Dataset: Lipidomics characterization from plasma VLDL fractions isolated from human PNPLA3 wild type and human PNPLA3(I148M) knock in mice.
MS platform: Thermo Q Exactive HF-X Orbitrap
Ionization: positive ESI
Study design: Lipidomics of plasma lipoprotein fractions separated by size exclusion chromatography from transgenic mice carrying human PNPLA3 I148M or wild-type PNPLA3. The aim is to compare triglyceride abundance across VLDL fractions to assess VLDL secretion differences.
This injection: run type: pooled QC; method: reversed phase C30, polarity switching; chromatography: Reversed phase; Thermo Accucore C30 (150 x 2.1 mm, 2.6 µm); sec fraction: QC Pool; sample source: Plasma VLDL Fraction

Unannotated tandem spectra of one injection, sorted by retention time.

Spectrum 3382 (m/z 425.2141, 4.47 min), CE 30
83.9306 52
89.0602 100
89.1228 46
157.1374 48
250.9798 63
301.0250 54
425.2149 95

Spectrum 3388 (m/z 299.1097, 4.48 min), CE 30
107.0839 24
116.9194 24
144.0928 26
212.7604 100
212.7733 92
281.0498 25

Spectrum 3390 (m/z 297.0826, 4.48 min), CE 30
100.0762 100
106.1353 72
195.9843 82
206.9960 73
258.1455 80

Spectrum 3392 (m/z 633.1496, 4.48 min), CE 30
68.9106 6
114.9219 7
150.1571 6
212.2185 60
518.9860 7
633.1481 100

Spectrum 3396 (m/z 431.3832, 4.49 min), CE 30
50.9659 18
64.0746 23
65.0433 18
73.0473 30
91.0578 29
115.9233 18
181.2292 22
210.8985 22
210.9704 20
210.9825 21
211.0005 100
211.0194 62
314.8378 21
336.8308 21
352.0635 18
361.0267 23
396.8002 20

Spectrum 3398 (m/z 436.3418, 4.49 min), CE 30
93.8654 20
95.8577 19
168.1628 22
214.1649 100
261.0664 21
269.0614 19
296.3581 21

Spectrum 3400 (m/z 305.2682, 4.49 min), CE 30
52.0637 5
89.0602 10
210.1355 100
236.8422 6

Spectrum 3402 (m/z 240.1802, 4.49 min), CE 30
89.0602 48
133.0860 35
193.1404 32
213.7587 35
213.7762 100
213.7929 31

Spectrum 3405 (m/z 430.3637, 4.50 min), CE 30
56.9650 21
73.0474 44
74.0468 23
91.0577 59
91.9509 17
114.0729 25
120.0868 17
147.9698 19
167.0549 28
212.8141 67
212.8270 68
224.8685 21
311.2942 100
360.0279 55

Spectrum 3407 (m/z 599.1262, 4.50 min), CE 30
61.9788 7
63.0813 5
76.9073 7
130.0458 6
202.2020 6
209.0635 6
210.1000 100
256.2556 6
282.0743 6
313.8561 5
427.1055 6
485.8477 6
599.1221 9

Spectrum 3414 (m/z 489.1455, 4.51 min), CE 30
52.9285 83
56.9355 81
60.9255 87
91.0578 100
91.1160 83
103.0731 93
196.8772 86

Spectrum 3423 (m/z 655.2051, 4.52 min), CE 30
54.9899 77
59.0024 88
86.0193 92
103.9718 72
122.9673 79
128.9888 96
160.1702 85
166.9236 73
282.2560 80
383.2802 100
489.6932 82

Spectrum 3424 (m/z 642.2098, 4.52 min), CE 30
73.0473 56
79.8728 23
80.0867 21
89.0598 34
93.0045 28
127.1268 27
128.9501 22
139.8619 30
223.0632 71
285.0092 32
299.0613 40
355.0693 100
394.9153 25

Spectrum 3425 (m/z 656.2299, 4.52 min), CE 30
192.8395 9
210.0004 10
211.1556 100
336.7530 9
346.8761 8
442.3368 10

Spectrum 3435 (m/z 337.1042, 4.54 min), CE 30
53.0643 6
56.8984 8
79.0845 8
96.8598 7
131.0485 8
144.8307 7
170.0335 9
183.8602 7
211.7744 37
211.7873 25
252.7292 8
324.9630 7
337.1039 100

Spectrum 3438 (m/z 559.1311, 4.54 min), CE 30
96.0949 10
104.9213 10
127.9543 11
160.1385 11
210.2347 11
210.2472 19
210.2633 100
251.9440 12
315.7749 11
424.3936 12
559.1305 13

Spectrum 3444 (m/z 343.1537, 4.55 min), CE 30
77.0202 17
105.0338 46
129.0643 17
163.0750 100
211.0936 29
211.9132 70
211.9316 59
217.8712 20
221.8757 20
312.9143 17

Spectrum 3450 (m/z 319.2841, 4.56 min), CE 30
89.0600 53
167.0001 24
212.2474 100
212.2637 50
260.0344 24

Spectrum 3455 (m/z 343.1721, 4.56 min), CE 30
62.0378 19
63.0626 18
82.0232 21
99.9520 20
105.0337 68
163.0747 100
220.9620 21
221.9485 18
301.0593 38
343.1720 32

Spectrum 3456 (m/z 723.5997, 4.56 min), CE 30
62.9377 37
115.8696 44
236.1380 44
326.0038 37
604.0250 41
663.1808 39
723.5976 100

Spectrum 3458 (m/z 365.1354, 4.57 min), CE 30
146.0415 9
206.2134 8
210.9571 14
210.9693 79
260.1494 8
365.1353 100

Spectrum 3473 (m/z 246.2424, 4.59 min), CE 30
74.7874 4
80.2393 4
84.9601 5
151.5061 4
186.5292 4
200.7316 4
211.4915 11
211.5040 33
231.2245 4
246.2422 100

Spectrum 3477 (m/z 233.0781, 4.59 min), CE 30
108.1463 14
137.1412 14
137.1824 14
143.0331 14
161.9090 13
165.0123 14
233.0780 100

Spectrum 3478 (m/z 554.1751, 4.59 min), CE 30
63.0478 21
89.0602 25
117.9456 19
150.0874 23
214.1884 36
214.2010 100
241.1582 25
400.0021 23
490.7258 23
521.7406 23

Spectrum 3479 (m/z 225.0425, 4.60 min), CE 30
100.1122 20
106.9923 10
108.0023 11
119.0337 12
151.1910 11
192.0183 10
201.8982 51
211.1344 79
211.1471 46
225.0424 100

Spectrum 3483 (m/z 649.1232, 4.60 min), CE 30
114.0307 86
120.9093 81
184.8066 91
219.1267 82
388.1520 80
431.4859 100
523.2068 91
576.0199 94

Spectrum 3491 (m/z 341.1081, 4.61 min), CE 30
56.0689 8
277.2000 7
290.6883 8
299.0608 100

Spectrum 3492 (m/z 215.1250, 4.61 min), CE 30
50.2916 7
55.0888 6
61.6515 6
62.3378 7
67.5790 7
129.7927 8
130.0794 8
149.2849 6
152.0868 7
215.1250 100

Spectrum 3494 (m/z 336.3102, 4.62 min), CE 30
57.0706 25
77.0472 20
89.0600 77
151.0962 48
157.9761 19
161.0321 20
161.9629 18
161.9736 19
213.8103 100
264.8115 19

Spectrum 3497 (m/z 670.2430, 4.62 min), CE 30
59.0430 22
60.0562 27
60.0813 100
87.9816 17
119.9403 19
161.9672 20
522.5768 24

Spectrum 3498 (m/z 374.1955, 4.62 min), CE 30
60.0813 20
61.8953 19
62.9543 22
73.0473 91
74.0469 28
91.0577 100
114.0734 27
130.1216 21
163.0753 28
189.0383 24
215.8943 21
286.0106 27
287.0057 28
288.0058 33

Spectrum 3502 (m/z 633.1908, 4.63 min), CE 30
57.9662 7
83.8758 7
134.9693 8
210.1075 100
210.1212 26
265.0534 8
357.0672 8
396.7950 9
415.7944 11
422.3478 9

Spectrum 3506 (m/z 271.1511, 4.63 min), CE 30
61.9649 10
181.8976 8
210.7520 88
211.0936 12
229.1045 22
271.1506 100

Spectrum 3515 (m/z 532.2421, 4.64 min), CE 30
96.8813 11
109.1015 14
118.9059 9
164.1118 10
211.0679 100
211.0799 21
265.0569 10
285.0081 17
331.3550 10
355.0701 15
358.0686 12
481.7840 10
509.3032 10
513.7839 10

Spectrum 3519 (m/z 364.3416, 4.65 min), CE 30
70.0751 13
89.0600 41
151.0961 31
211.0308 100
211.0432 44
211.0507 21
215.0961 15
216.2233 14
222.9163 13
329.8973 15

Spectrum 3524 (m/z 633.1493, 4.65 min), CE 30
68.0955 6
77.9302 5
212.2142 21
212.2271 23
212.8675 6
266.0114 6
287.0781 6
633.1486 100

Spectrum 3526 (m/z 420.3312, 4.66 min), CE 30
58.0286 14
84.9083 17
171.1375 100
192.9779 12
212.7657 81
249.1169 12
271.0354 14

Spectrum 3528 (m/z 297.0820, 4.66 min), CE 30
65.9264 69
100.0759 100
125.0910 67
133.1675 78
150.0083 68
201.9552 72

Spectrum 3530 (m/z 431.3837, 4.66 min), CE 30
73.0474 63
85.9935 23
91.0576 100
104.8535 23
127.8963 23
167.0548 31
214.1674 93
279.1144 23
332.8505 23
338.9447 23
360.0298 25
361.0264 46

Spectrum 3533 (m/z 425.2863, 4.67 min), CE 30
83.0053 13
85.9396 13
89.0599 28
145.9799 13
302.1318 13
344.3367 14
345.3554 15
365.1929 18
368.3809 15
425.2859 100
